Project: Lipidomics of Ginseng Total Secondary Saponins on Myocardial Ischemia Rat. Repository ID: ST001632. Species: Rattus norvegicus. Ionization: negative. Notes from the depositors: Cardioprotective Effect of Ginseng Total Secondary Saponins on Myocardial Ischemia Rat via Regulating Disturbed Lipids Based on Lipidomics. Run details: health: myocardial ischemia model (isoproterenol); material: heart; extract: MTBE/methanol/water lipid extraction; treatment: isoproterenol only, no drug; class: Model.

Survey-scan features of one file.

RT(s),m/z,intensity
488,527.289,2.3e3
488,526.303,1.7e3
488,634.308,1.5e3
489,583.335,1.1e4
489,640.361,1.0e4
489,610.351,4.2e3
489,566.196,2.6e3
489,566.275,2.5e3
489,977.561,2.5e3
489,566.428,2.3e3
489,566.244,1.9e3
489,658.333,1.3e3
490,1030.635,9.8e3
490,953.561,6.1e3
490,636.339,3.5e3
490,963.578,3.5e3
490,559.303,2.6e3
491,577.275,8.2e3
491,583.324,3.5e3
491,568.264,2.0e3
492,1067.629,5.1e3
493,614.267,1.1e4
493,500.278,8.6e3
493,602.258,6.0e3
493,988.588,4.9e3
493,949.670,3.4e3
493,904.573,3.1e3
493,510.284,1.9e3
493,608.252,1.4e3
495,1053.593,6.5e3
495,1027.576,5.3e3
495,584.298,2.0e3
496,924.535,1.2e4
496,876.537,7.8e3
496,559.226,7.6e3
496,526.286,7.0e3
496,972.534,5.5e3
496,918.584,3.9e3
496,1023.642,2.6e3
496,526.275,1.9e3
497,423.246,1.3e4
497,869.492,1.2e4
497,1101.757,8.0e3
497,535.304,3.8e3
497,1097.658,3.6e3
498,1012.587,1.4e4
499,702.320,1.3e4
499,1137.710,1.2e4
499,696.303,3.6e3
499,770.307,3.5e3
499,752.336,3.5e3
499,651.323,2.5e3
500,583.336,1.1e4
500,1155.682,5.2e3
501,556.316,5.3e3
501,974.551,4.9e3
501,1050.624,2.5e3
501,596.274,2.0e3
501,634.311,1.8e3
502,1117.645,1.2e4
502,1055.609,3.6e3
502,1047.699,3.2e3
503,552.309,1.3e4
503,1009.662,1.3e4
503,572.315,6.6e3
503,613.286,5.8e3
503,1147.593,5.2e3
503,586.267,4.1e3
503,528.812,3.8e3
503,612.270,2.7e3
503,587.239,2.6e3
503,999.604,1.5e3
503,567.247,9.0e2
504,868.516,9.1e3
504,1075.673,7.6e3
504,591.304,2.7e3
504,528.378,1.8e3
504,528.226,1.5e3
505,1017.705,7.5e3
505,594.338,7.1e3
505,1099.674,6.8e3
505,1130.788,6.0e3
505,1097.581,3.5e3
506,979.577,8.3e3
506,818.501,5.8e3
506,959.647,5.7e3
506,660.348,4.2e3
506,1025.658,3.8e3
506,541.289,1.7e3
506,529.324,1.3e3
507,614.268,1.2e4
507,684.348,9.3e3
507,529.304,5.9e3
507,682.255,4.0e3
507,556.340,3.1e3
508,478.287,7.6e3
508,480.301,2.9e3
508,535.304,2.8e3
508,528.397,1.1e3
510,792.495,2.5e3
